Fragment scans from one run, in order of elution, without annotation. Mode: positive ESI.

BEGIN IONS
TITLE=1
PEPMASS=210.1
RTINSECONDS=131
70.2 4
100.2 11
123.1 12
210.1 100
END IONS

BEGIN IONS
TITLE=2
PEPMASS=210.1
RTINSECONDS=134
70.2 6
88.2 4
123.1 12
210.1 100
END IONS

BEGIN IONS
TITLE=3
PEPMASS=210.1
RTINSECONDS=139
70.2 6
88.2 5
100.2 9
123.1 13
210.1 100
END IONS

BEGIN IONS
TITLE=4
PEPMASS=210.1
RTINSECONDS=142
88.2 5
123.1 11
210.1 100
END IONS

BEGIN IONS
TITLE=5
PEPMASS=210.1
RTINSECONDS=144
70.2 5
88.2 6
123.1 13
210.1 100
END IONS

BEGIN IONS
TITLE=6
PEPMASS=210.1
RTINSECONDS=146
70.2 4
123.1 13
210.1 100
END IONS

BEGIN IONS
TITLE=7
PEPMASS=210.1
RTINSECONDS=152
123.1 11
154.1 2
210.1 100
END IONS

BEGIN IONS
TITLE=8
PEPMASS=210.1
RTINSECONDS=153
70.2 5
88.2 6
123.1 12
210.1 100
END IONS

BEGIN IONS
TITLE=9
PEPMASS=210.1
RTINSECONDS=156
70.2 5
123.1 12
210.1 100
END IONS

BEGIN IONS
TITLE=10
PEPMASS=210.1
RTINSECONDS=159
70.2 7
88.2 5
123.1 11
210.1 100
END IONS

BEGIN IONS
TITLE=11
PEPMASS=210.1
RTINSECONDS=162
70.2 5
123.1 11
210.1 100
END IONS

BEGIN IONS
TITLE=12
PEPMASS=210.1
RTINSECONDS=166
70.2 7
88.2 5
123.1 15
210.1 100
END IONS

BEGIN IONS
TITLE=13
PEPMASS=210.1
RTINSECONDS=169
70.2 8
88.2 6
123.1 11
154.1 3
210.1 100
END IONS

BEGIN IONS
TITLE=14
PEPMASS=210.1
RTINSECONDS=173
70.2 7
123.1 12
154.1 3
210.1 100
END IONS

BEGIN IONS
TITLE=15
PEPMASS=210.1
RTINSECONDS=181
70.2 4
123.1 12
210.1 100
END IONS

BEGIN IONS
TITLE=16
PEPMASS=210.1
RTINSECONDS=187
70.2 8
100.2 12
154.1 4
210.1 100
END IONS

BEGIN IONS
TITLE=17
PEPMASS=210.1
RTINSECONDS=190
70.2 7
88.2 5
123.1 12
210.1 100
END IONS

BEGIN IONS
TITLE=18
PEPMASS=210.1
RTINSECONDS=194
70.2 7
88.2 5
123.1 14
210.1 100
END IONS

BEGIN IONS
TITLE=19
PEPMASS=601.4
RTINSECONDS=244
84.2 32
102.2 34
138.2 5
165.2 14
183.2 18
201.2 88
283.2 12
601.4 100
END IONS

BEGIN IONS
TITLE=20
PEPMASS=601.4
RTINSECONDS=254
84.2 31
102.2 33
112.1 4
138.2 7
165.2 15
183.2 18
201.2 80
283.2 10
601.4 100
END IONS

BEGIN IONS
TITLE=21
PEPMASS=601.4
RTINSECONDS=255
84.2 30
102.2 30
112.1 5
138.2 5
154.1 9
165.2 13
183.2 16
201.2 78
283.2 9
601.4 100
END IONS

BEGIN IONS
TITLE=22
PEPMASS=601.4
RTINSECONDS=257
84.2 31
102.2 31
112.1 5
138.2 5
165.2 15
183.2 20
201.2 88
283.2 12
401.3 10
601.4 100
END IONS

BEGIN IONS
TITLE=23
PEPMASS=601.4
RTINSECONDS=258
84.2 31
102.2 31
112.1 5
138.2 6
165.2 13
183.2 18
201.2 87
283.2 11
401.3 10
601.4 100
END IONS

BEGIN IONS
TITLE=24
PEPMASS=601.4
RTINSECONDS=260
84.2 29
102.2 31
112.1 4
138.2 6
165.2 14
183.2 16
201.2 82
283.2 12
401.3 11
601.4 100
END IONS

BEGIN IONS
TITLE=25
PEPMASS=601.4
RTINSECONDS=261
84.2 29
102.2 28
112.1 5
138.2 5
165.2 13
183.2 19
201.2 77
283.2 11
401.3 9
601.4 100
END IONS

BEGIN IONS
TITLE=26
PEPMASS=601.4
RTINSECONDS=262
84.2 31
102.2 32
112.1 5
138.2 6
165.2 15
183.2 18
201.2 84
283.2 9
401.3 10
601.4 100
END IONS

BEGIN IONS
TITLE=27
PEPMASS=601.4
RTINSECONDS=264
84.2 38
102.2 38
138.2 6
154.1 15
165.2 18
183.2 20
201.2 100
283.2 14
401.3 12
601.4 98
END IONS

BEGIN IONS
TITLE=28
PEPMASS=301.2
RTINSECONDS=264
72.2 5
84.2 49
102.2 71
138.2 8
144.2 21
165.2 10
168.2 5
184.1 9
201.2 100
219.2 11
END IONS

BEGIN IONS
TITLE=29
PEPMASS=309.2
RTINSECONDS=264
84.2 25
86.2 6
102.2 11
121.1 37
126.2 7
130.2 13
144.2 22
189.2 43
201.2 9
309.2 100
END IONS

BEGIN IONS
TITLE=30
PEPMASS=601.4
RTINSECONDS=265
84.2 40
100.1 16
102.2 35
154.1 13
165.2 18
183.2 23
201.2 100
283.2 15
401.3 10
601.4 94
END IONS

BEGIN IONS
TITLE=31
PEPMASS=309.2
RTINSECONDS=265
70.2 3
84.2 22
86.2 6
102.2 10
121.1 35
126.2 6
144.2 31
189.2 49
201.2 7
309.2 100
END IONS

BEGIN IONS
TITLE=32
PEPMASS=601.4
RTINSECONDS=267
84.2 37
100.1 15
102.2 36
154.1 12
165.2 18
183.2 19
201.2 100
283.2 12
401.3 11
601.4 92
END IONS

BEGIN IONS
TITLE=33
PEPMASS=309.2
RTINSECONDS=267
70.2 4
84.2 17
86.2 5
102.2 8
121.1 37
126.2 5
144.2 22
189.2 47
201.2 6
309.2 100
END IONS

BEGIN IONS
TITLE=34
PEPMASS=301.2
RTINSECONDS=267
70.2 4
84.2 58
100.1 29
102.2 83
112.1 7
138.2 7
154.1 6
165.2 11
184.1 8
201.2 100
END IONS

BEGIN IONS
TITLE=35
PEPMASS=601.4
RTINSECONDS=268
84.2 36
100.1 16
102.2 34
154.1 13
165.2 17
183.2 21
201.2 100
283.2 13
401.3 10
601.4 93
END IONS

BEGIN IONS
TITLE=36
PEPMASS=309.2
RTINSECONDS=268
70.2 4
84.2 21
86.2 5
102.2 5
121.1 38
126.2 5
144.2 27
189.2 48
201.2 7
309.2 100
END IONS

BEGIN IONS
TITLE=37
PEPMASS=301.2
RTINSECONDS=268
70.2 6
84.2 56
102.2 100
112.1 9
138.2 8
165.2 8
184.1 8
201.2 94
219.2 10
END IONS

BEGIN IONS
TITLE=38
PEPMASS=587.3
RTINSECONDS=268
84.2 29
102.2 18
154.1 12
168.2 20
183.2 16
187.2 49
201.2 61
283.2 8
585.4 19
587.3 100
END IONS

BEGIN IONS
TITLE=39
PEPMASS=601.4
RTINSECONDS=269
84.2 37
100.1 16
102.2 34
154.1 12
165.2 16
183.2 20
201.2 100
283.2 13
401.3 10
601.4 94
END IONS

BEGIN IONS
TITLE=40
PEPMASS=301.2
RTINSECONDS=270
70.2 7
84.2 62
100.1 31
102.2 95
112.1 8
138.2 7
165.2 9
184.1 11
201.2 100
202.2 10
END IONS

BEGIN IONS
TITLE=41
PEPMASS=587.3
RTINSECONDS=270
84.2 24
88.2 15
102.2 25
154.1 14
168.2 18
183.2 13
201.2 62
283.2 8
585.4 22
587.3 100
END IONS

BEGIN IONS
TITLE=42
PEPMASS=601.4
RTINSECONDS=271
84.2 38
100.1 14
102.2 35
154.1 13
165.2 16
183.2 22
201.2 100
283.2 13
401.3 12
601.4 95
END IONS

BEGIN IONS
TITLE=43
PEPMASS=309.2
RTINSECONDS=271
84.2 25
86.2 7
102.2 5
121.1 42
126.2 9
128.2 3
130.2 19
144.2 31
189.2 55
309.2 100
END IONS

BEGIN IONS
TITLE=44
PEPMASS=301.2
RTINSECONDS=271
84.2 60
102.2 100
112.1 8
138.2 8
154.1 8
165.2 9
168.2 7
184.1 10
201.2 97
202.2 11
END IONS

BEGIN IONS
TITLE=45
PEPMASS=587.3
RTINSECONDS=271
84.2 21
86.2 10
102.2 21
154.1 11
168.2 22
183.2 13
187.2 46
201.2 59
585.4 15
587.3 100
END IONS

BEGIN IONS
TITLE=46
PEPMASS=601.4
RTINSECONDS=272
84.2 39
100.1 15
102.2 36
154.1 11
165.2 15
183.2 22
201.2 100
283.2 13
401.3 10
601.4 95
END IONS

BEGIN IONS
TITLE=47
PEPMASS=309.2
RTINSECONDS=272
84.2 22
86.2 5
102.2 5
121.1 36
126.2 7
128.2 3
144.2 30
189.2 48
292.2 3
309.2 100
END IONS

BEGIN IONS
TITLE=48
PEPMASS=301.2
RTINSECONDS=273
70.2 6
84.2 58
102.2 87
112.1 8
138.2 7
154.1 7
165.2 9
184.1 7
201.2 100
219.2 9
END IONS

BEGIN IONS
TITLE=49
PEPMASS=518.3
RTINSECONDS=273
84.2 20
100.2 35
129.2 4
154.1 40
182.1 36
184.1 20
200.1 69
201.2 44
502.3 15
518.3 100
END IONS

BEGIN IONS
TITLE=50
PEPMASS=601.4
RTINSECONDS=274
84.2 36
100.1 13
102.2 33
154.1 11
165.2 14
183.2 21
201.2 100
283.2 13
401.3 11
601.4 94
END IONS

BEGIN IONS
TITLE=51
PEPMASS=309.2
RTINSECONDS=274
84.2 20
86.2 6
102.2 5
121.1 31
126.2 6
144.2 25
145.2 3
189.2 45
201.2 3
309.2 100
END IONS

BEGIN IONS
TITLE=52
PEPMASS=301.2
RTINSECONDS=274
84.2 49
100.1 29
102.2 78
112.1 7
138.2 7
165.2 8
168.2 10
184.1 8
201.2 100
219.2 10
END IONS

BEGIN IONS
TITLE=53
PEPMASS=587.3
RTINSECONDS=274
84.2 22
88.2 15
102.2 22
154.1 13
168.2 17
183.2 12
187.2 43
201.2 57
585.4 17
587.3 100
END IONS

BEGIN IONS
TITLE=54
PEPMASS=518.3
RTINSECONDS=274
84.2 15
100.2 25
102.2 17
154.1 37
182.1 26
184.1 12
200.1 61
201.2 32
319.3 8
518.3 100
END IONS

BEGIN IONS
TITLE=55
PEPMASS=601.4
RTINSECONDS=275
84.2 37
100.1 16
102.2 33
154.1 12
165.2 16
183.2 20
201.2 94
283.2 14
401.3 11
601.4 100
END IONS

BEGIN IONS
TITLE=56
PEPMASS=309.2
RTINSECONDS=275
84.2 21
86.2 7
102.2 4
121.1 34
126.2 7
130.2 15
144.2 30
172.2 12
189.2 47
309.2 100
END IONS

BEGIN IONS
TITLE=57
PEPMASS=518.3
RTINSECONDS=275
84.2 12
100.2 23
102.2 16
154.1 34
182.1 27
184.1 7
200.1 61
201.2 29
319.3 5
518.3 100
END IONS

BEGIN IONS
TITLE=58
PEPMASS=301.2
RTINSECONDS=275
84.2 53
102.2 87
112.1 8
138.2 7
165.2 9
168.2 8
184.1 7
201.2 100
219.2 12
283.2 7
END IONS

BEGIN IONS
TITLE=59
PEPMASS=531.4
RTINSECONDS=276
84.2 9
100.1 13
114.2 45
168.2 17
185.2 35
201.2 25
213.2 78
531.4 100
END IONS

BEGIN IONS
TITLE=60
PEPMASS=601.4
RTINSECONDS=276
84.2 40
100.1 16
102.2 35
154.1 13
165.2 15
183.2 22
201.2 100
283.2 13
401.3 11
601.4 95
END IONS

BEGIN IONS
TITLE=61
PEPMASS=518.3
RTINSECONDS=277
84.2 11
100.2 26
102.2 16
154.1 35
182.1 28
184.1 5
200.1 64
201.2 30
319.3 6
518.3 100
END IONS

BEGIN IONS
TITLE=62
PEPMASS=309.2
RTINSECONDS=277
84.2 18
86.2 5
102.2 3
121.1 33
126.2 7
130.2 13
144.2 27
172.2 11
189.2 43
309.2 100
END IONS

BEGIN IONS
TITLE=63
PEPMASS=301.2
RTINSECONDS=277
84.2 55
100.1 29
102.2 72
112.1 9
165.2 8
168.2 8
184.1 7
201.2 100
219.2 17
285.1 6
END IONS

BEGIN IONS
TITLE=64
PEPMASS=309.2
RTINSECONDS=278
84.2 21
86.2 7
121.1 39
126.2 7
130.2 17
144.2 32
172.2 13
189.2 50
292.2 2
309.2 100
END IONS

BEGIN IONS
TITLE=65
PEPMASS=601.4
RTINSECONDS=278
84.2 30
100.1 13
102.2 28
154.1 11
165.2 14
183.2 18
201.2 81
283.2 12
401.2 9
601.4 100
END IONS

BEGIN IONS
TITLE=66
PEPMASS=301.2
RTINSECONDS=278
84.2 50
86.2 23
100.1 35
102.2 85
112.1 10
159.1 10
168.2 10
184.1 9
201.2 100
219.2 18
END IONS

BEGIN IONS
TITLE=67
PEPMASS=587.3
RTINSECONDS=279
70.2 7
84.2 25
102.2 23
154.1 15
168.2 13
183.2 13
201.2 58
283.2 9
585.4 14
587.3 100
END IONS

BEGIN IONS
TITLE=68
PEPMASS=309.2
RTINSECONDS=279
84.2 20
86.2 6
121.1 36
126.2 8
128.2 2
130.2 16
144.2 31
172.2 13
189.2 47
309.2 100
END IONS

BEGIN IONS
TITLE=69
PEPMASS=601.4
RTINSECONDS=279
84.2 30
100.1 13
102.2 30
154.1 11
165.2 13
183.2 19
201.2 82
283.2 12
401.3 10
601.4 100
END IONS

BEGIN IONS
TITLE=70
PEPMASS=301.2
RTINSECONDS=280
84.2 49
100.1 29
102.2 81
112.1 8
165.2 10
168.2 10
184.1 9
201.2 100
202.2 10
219.2 20
END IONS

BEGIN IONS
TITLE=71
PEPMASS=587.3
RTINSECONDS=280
84.2 21
102.2 23
154.1 15
168.2 13
183.2 10
187.2 38
201.2 62
283.2 10
585.4 15
587.3 100
END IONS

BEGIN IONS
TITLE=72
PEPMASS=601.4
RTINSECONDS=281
84.2 39
100.1 16
102.2 35
154.1 12
165.2 16
183.2 21
201.2 100
283.2 14
401.3 11
601.4 97
END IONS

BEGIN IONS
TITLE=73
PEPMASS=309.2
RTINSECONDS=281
84.2 21
86.2 6
102.2 5
121.1 35
126.2 7
130.2 15
144.2 28
172.2 12
189.2 47
309.2 100
END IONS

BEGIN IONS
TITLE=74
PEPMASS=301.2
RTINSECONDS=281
84.2 51
100.1 32
102.2 81
159.1 10
168.2 11
184.1 9
185.2 9
193.2 10
201.2 100
219.2 25
END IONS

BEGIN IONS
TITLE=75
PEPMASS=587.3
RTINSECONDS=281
84.2 26
88.2 14
102.2 22
154.1 13
168.2 11
183.2 13
187.2 44
201.2 57
585.4 17
587.3 100
END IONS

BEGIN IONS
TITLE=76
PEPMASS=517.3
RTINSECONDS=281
70.2 5
82.2 9
84.2 18
100.2 49
154.1 10
181.1 23
199.2 14
201.2 38
319.3 8
517.3 100
END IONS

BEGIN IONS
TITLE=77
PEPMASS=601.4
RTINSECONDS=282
84.2 34
100.1 15
102.2 34
154.1 12
165.2 15
183.2 22
201.2 100
283.2 14
401.3 11
601.4 95
END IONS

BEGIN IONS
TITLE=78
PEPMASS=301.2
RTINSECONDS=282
84.2 56
86.2 32
100.1 39
102.2 87
159.1 13
168.2 17
185.2 12
193.2 15
201.2 100
219.2 37
END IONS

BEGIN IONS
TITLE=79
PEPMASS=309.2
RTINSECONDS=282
84.2 29
86.2 8
102.2 18
121.1 35
130.2 15
144.2 30
172.2 12
189.2 46
201.2 22
309.2 100
END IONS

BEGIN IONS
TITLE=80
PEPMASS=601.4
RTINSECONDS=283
84.2 35
100.1 17
102.2 32
165.2 15
168.2 21
183.2 21
185.2 15
201.2 100
283.2 14
601.4 82
END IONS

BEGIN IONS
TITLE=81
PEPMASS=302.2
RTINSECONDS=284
84.2 61
86.2 59
100.1 57
102.2 100
159.1 15
168.2 31
185.2 27
193.2 36
201.2 99
219.2 92
END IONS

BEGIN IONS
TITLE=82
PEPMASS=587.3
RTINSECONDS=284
84.2 24
102.2 22
154.1 12
168.2 11
183.2 12
187.2 42
201.2 53
283.2 8
585.4 19
587.3 100
END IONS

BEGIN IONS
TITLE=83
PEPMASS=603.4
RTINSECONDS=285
84.2 33
86.2 18
100.1 19
102.2 30
168.2 32
183.2 18
185.2 30
201.2 100
601.4 61
603.4 88
END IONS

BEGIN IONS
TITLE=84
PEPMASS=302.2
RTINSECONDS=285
84.2 63
86.2 63
100.1 54
102.2 100
159.1 18
168.2 26
185.2 24
193.2 32
201.2 93
219.2 76
END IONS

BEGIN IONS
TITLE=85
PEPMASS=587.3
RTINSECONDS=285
84.2 24
88.2 13
102.2 22
154.1 14
168.2 12
187.2 43
201.2 61
283.2 11
585.4 19
587.3 100
END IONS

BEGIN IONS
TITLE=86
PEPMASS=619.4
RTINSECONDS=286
84.2 23
102.2 19
165.2 12
201.2 100
202.2 13
283.2 23
301.2 33
323.2 10
423.2 9
619.4 91
END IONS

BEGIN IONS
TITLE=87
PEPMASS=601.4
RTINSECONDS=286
84.2 35
100.1 15
102.2 34
154.1 12
165.2 15
183.2 21
201.2 100
283.2 13
401.2 12
601.4 98
END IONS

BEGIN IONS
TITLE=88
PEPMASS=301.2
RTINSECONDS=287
84.2 41
86.2 23
100.1 25
102.2 70
159.1 15
193.2 10
201.2 100
202.2 10
219.2 16
285.1 11
END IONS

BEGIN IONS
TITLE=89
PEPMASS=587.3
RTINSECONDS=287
84.2 24
102.2 20
154.1 15
168.2 13
183.2 12
187.2 46
201.2 59
283.2 7
585.4 18
587.3 100
END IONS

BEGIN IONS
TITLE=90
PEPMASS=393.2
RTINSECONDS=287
72.2 11
86.2 21
114.2 47
128.2 48
216.2 5
231.2 21
273.2 100
393.2 21
END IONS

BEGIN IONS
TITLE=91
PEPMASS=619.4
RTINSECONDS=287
84.2 27
100.1 13
102.2 24
165.2 16
184.1 12
201.2 100
283.2 29
301.2 31
323.2 11
619.4 95
END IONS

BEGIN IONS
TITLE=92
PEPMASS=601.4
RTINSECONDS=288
84.2 33
100.1 13
102.2 32
154.1 12
165.2 14
183.2 20
201.2 90
283.2 13
401.3 12
601.4 100
END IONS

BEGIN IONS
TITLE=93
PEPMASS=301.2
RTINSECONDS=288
84.2 49
100.1 28
102.2 82
112.1 7
143.2 9
165.2 8
171.2 7
184.1 8
201.2 100
202.2 9
END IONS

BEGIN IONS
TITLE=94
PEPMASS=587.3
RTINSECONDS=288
84.2 20
102.2 21
154.1 11
168.2 13
183.2 9
187.2 39
201.2 57
283.2 9
585.4 18
587.3 100
END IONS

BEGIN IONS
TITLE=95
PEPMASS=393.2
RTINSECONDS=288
72.2 7
86.2 21
114.2 33
128.2 56
216.2 5
230.2 6
231.2 22
273.2 100
309.2 8
393.2 21
END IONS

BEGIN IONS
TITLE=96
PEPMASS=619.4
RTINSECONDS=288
84.2 18
100.1 10
102.2 23
165.2 11
183.2 11
201.2 100
219.2 11
283.2 24
301.2 26
619.4 97
END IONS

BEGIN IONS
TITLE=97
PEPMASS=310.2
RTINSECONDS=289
84.2 55
100.1 28
102.2 100
112.1 8
119.2 7
165.2 13
184.1 14
201.2 97
219.2 37
301.2 31
END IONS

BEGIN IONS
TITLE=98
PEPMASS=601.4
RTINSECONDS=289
84.2 33
100.1 13
102.2 31
154.1 12
165.2 14
183.2 20
201.2 86
283.2 12
401.3 11
601.4 100
END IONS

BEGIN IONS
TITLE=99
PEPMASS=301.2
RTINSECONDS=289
84.2 44
86.2 20
100.1 23
102.2 69
143.2 12
165.2 8
171.2 9
184.1 7
201.2 100
202.2 10
END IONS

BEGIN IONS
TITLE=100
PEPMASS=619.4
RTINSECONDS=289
84.2 19
100.1 10
102.2 24
165.2 12
183.2 10
201.2 100
219.2 13
283.2 18
301.2 21
619.4 94
END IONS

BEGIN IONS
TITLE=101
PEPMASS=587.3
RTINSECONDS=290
84.2 25
88.2 14
102.2 22
154.1 12
168.2 14
183.2 13
187.2 41
201.2 55
585.4 18
587.3 100
END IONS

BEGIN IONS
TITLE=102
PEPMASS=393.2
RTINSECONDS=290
72.2 13
86.2 16
114.2 51
128.2 31
216.2 7
273.2 100
393.2 19
END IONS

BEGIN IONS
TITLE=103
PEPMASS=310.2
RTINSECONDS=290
84.2 52
100.1 27
102.2 99
119.2 8
165.2 9
184.1 11
201.2 100
219.2 42
283.2 12
301.2 24
END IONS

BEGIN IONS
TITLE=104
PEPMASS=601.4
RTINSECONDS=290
84.2 34
100.1 13
102.2 31
154.1 11
165.2 15
183.2 20
201.2 87
283.2 13
401.3 11
601.4 100
END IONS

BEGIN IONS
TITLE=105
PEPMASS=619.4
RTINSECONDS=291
84.2 17
102.2 18
165.2 10
184.1 12
201.2 87
202.2 9
283.2 27
301.2 31
319.3 10
619.4 100
END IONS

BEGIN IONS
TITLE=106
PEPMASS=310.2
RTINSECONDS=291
84.2 53
100.1 30
101.1 15
102.2 100
165.2 10
184.1 15
201.2 99
219.2 17
283.2 19
301.2 43
END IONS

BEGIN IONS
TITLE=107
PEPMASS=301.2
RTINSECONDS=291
84.2 48
100.1 23
102.2 72
143.2 8
154.1 7
165.2 9
184.1 9
201.2 100
202.2 11
283.2 8
END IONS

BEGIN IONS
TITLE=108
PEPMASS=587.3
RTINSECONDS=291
84.2 24
102.2 26
154.1 13
168.2 15
183.2 12
187.2 39
201.2 58
283.2 7
585.4 20
587.3 100
END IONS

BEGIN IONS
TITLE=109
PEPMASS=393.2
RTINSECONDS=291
72.2 14
86.2 12
114.2 69
128.2 9
150.2 4
174.2 5
216.2 10
231.2 22
273.2 100
393.2 18
END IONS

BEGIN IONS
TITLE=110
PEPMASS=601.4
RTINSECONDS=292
84.2 32
100.1 13
102.2 32
154.1 11
165.2 15
183.2 20
201.2 89
283.2 12
401.3 12
601.4 100
END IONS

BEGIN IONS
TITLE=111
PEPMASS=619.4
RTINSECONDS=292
84.2 21
102.2 19
165.2 11
184.1 14
201.2 92
202.2 10
283.2 30
301.2 36
319.3 12
619.4 100
END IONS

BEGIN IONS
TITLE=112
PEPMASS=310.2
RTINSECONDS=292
84.2 46
100.1 26
102.2 94
119.2 9
165.2 9
184.1 15
201.2 100
219.2 20
283.2 20
301.2 39
END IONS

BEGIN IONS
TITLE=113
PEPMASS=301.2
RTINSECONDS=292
84.2 51
100.1 26
102.2 79
112.1 8
154.1 7
165.2 8
171.2 7
184.1 9
201.2 100
202.2 10
END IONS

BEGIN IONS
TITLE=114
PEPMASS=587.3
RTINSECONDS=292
84.2 20
102.2 22
154.1 13
168.2 12
183.2 13
187.2 40
201.2 60
283.2 10
585.4 20
587.3 100
END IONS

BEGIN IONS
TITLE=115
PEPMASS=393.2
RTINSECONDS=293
72.2 14
86.2 16
114.2 84
128.2 5
150.1 4
174.2 4
216.2 12
231.2 26
273.2 100
393.2 19
END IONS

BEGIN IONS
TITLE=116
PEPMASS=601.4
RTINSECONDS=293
84.2 32
100.1 12
102.2 30
154.1 11
165.2 14
183.2 19
201.2 82
283.2 12
401.3 11
601.4 100
END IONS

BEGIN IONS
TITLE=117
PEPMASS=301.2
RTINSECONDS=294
84.2 40
100.1 20
102.2 61
112.1 7
138.2 6
154.1 7
165.2 9
184.1 6
201.2 100
202.2 8
END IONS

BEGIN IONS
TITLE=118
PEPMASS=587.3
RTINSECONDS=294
84.2 27
100.1 13
102.2 22
154.1 14
168.2 16
183.2 10
187.2 45
201.2 57
585.4 23
587.3 100
END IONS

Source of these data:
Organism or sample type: Streptomyces sp.
Preparation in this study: Culture filtrate by C18 SPE (20-100% acetonitrile steps) plus methanol extract of cell pellet, combined, dried; UHPLC-MS/MS positive mode on Bruker ImpactII Qq-TOF.
Medium: R5A
Strain: SCSIO 001680 (strain 63)
Time: 12 days
Material: culture supernatant and cell pellet extract
Method: positive mode LC-MS/MS
Data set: Streptomyces sp. SCSIO 001680 associated with nudibranch
MassIVE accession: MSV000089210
